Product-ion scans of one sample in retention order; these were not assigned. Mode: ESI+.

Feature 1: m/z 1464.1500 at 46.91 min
718.6573|67; 719.6483|55; 720.6498|38; 732.6414|13; 733.7438|7; 744.6752|40; 745.6700|61; 746.6817|100; 758.7590|7; 759.6821|9; 760.6885|17; 901.7938|7; 929.7695|7; 1405.3090|10

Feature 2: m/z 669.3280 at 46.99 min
277.2818|8; 283.2619|1; 295.2539|84; 311.2227|1; 339.9972|28; 544.6176|3; 545.6268|2; 557.4026|5; 595.4832|1; 613.4671|63; 650.6920|3; 652.2460|100

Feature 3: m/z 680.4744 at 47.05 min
184.0407|13; 323.3928|4; 324.4023|6; 331.1960|7; 500.5015|3; 535.5121|8; 557.4650|9; 568.3689|5; 620.6339|4; 623.5307|22; 624.5110|100; 645.4810|4; 662.5688|14; 663.5087|19

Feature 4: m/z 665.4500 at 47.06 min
552.3674|6; 553.3469|13; 607.5275|1; 608.5541|29; 609.3872|100; 610.0679|5

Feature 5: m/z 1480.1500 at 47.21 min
718.5961|52; 719.6108|88; 720.6119|100; 733.6379|18; 734.6201|63; 735.5877|14; 746.6389|76; 748.6604|18; 760.6008|97; 761.6508|94; 762.6200|56; 774.6814|22; 775.6635|16; 1421.1095|23

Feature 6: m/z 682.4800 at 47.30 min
264.2661|36; 266.2828|11; 345.3429|26; 502.4983|100; 504.5405|12; 520.5540|13; 536.6024|32; 558.5819|45; 594.9918|10; 626.5258|12; 664.6613|18; 665.6299|32; 673.7341|23; 682.4842|40

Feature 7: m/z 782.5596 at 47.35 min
184.0482|35; 341.2968|1; 599.5566|9; 627.5769|100; 628.6438|1; 641.6146|14; 723.5367|51; 724.4966|2

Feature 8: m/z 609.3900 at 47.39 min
221.0403|3; 266.9736|1; 281.0450|3; 355.0786|65; 371.0979|4; 496.2929|4; 497.3000|9; 551.4076|1; 552.3949|24; 553.3534|100; 554.0366|4; 577.1440|3; 593.1228|2

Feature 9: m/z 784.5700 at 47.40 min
184.0319|100; 185.0168|4; 599.5067|2; 600.6044|3; 601.5485|2; 627.5409|3; 628.5815|4; 629.5884|26; 643.5975|5; 659.5640|1; 660.6082|1; 723.6118|1; 724.5417|18; 725.5443|19

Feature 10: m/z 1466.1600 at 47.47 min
718.6121|17; 719.6158|21; 720.6227|90; 721.7051|13; 734.5773|14; 745.6986|7; 746.6470|100; 747.6367|39; 748.6871|27; 760.6351|21; 761.6832|5; 903.7615|6; 929.8367|8; 1407.1372|9

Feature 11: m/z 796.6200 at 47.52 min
184.0124|100; 184.9953|10; 185.9971|2; 526.3722|2; 527.3358|3; 528.3361|1; 613.5285|2; 654.6036|2; 655.5879|11; 736.5667|5; 737.5245|11

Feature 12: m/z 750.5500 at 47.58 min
184.0293|14; 185.0445|6; 186.0005|5; 266.2527|2; 359.2600|14; 361.2661|20; 364.2593|100; 365.2258|6; 387.2798|47; 390.2686|70; 392.2775|45; 609.5358|15; 707.5834|2; 732.5788|30

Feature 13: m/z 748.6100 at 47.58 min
184.0361|100; 185.0242|26; 186.0096|11; 364.2515|7; 385.2514|3; 705.5413|2; 730.6112|1

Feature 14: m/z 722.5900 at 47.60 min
184.0153|100; 184.9986|31; 186.0037|12; 359.2383|4; 364.2217|11; 607.4019|4; 663.4498|76; 664.2493|1; 679.5264|1; 704.5140|2; 705.5269|2

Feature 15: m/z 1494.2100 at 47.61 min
720.6060|14; 734.5917|12; 746.6617|71; 747.6412|100; 748.6384|68; 760.6320|21; 761.6581|18; 762.6589|11; 773.6625|5; 774.5953|14; 929.7295|5; 930.7031|8; 931.8038|7; 1435.2385|9

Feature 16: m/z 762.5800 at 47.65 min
184.0269|100; 185.0194|28; 186.0235|10; 378.2411|2; 577.6221|1

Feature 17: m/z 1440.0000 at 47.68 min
693.5773|1; 718.6647|5; 719.7086|9; 720.6111|100; 721.6294|18; 722.6897|10; 733.8351|3; 734.6738|19; 735.6399|2; 748.7463|1; 805.5905|1; 902.8510|2; 903.7990|9; 1381.2151|5

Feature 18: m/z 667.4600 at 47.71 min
553.3649|2; 554.3401|8; 555.3325|11; 609.4370|4; 610.4249|39; 611.3861|100; 612.0405|6

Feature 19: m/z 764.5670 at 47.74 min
184.0211|43; 185.0349|19; 186.0014|16; 373.3690|4; 378.2726|100; 387.3236|38; 392.3226|17; 404.3412|10; 406.3997|7; 579.6067|6; 623.5425|46; 663.5424|14; 705.5413|4; 746.5643|24

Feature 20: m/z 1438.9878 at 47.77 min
692.6604|6; 693.7260|7; 718.6105|63; 719.6167|65; 720.6323|95; 721.6588|100; 732.6821|13; 733.7173|12; 734.5995|10; 735.6475|9; 746.7341|11; 901.6433|11; 902.8235|13; 1380.2703|15

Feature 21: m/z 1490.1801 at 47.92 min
718.6346|11; 720.6238|7; 732.6580|2; 744.6415|66; 745.7295|5; 746.6274|100; 747.2874|4; 758.5906|15; 760.6559|12; 770.6003|5; 772.6363|19; 927.6904|8; 929.7531|5; 1431.2255|4

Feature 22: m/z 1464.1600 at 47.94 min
718.5947|64; 719.5615|4; 720.6335|47; 732.6094|11; 734.6479|5; 744.6257|29; 745.6199|3; 746.6406|100; 758.7642|7; 760.6124|13; 901.7045|8; 927.7496|4; 929.7733|5; 1405.2115|6

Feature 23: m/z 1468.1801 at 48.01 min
720.6141|57; 721.6042|91; 722.6293|47; 734.6273|9; 735.6199|14; 736.6317|7; 746.6230|48; 747.6471|100; 748.6470|59; 760.6421|8; 761.6315|18; 762.7440|10; 930.7439|8; 1409.1545|10

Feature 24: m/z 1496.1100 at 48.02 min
721.6533|23; 722.6495|13; 735.6307|16; 736.6240|13; 746.6036|25; 747.6371|61; 748.6270|100; 749.6299|68; 750.7278|25; 760.6807|16; 761.6223|29; 762.6016|26; 774.6203|12; 775.6264|25

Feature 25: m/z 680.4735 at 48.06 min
239.2260|9; 279.2563|8; 370.4544|11; 441.4077|7; 535.5779|9; 557.3335|12; 562.4813|10; 594.4111|6; 607.4299|9; 623.5486|13; 624.4402|49; 635.5166|14; 662.6516|55; 663.6133|100

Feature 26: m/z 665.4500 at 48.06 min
552.3829|6; 553.3577|12; 607.6199|1; 608.4774|22; 609.4139|100; 610.1622|4

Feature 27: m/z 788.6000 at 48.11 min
184.0240|100; 185.0108|18; 186.0041|5; 603.5712|12; 729.5237|1; 745.6013|1

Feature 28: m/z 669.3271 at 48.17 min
277.2922|8; 283.2249|2; 295.2111|79; 311.3705|2; 339.9267|25; 544.5913|2; 545.6227|1; 556.4088|1; 557.3829|6; 611.3961|1; 612.4208|5; 613.4394|59; 650.4008|4; 652.1767|100

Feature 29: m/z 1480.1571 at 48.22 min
719.6455|5; 720.6000|100; 733.7326|4; 734.6079|28; 746.6073|28; 747.6257|7; 748.7013|7; 760.6017|73; 761.5947|5; 762.6447|3; 774.6530|17; 903.6716|3; 943.6954|9; 1421.2217|8

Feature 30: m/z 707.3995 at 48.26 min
184.0335|100; 185.0159|13; 186.0241|2; 266.3242|3; 321.9877|30; 333.3373|25; 351.3285|95; 566.6762|3; 583.5908|2; 587.6418|2; 609.5793|2; 688.4677|1; 690.3030|64; 691.0400|2

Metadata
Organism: Homo sapiens
MS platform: LTQ Orbitrap Velos
Preparation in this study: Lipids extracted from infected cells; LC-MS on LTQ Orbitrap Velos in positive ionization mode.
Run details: time: 0 h post-infection; treatment: mock infection; method: lipidomics, positive ionization, LTQ Orbitrap Velos; strain: 2B4; dose: MOI 5; material: cells
Project: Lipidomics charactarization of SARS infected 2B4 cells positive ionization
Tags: proteomics
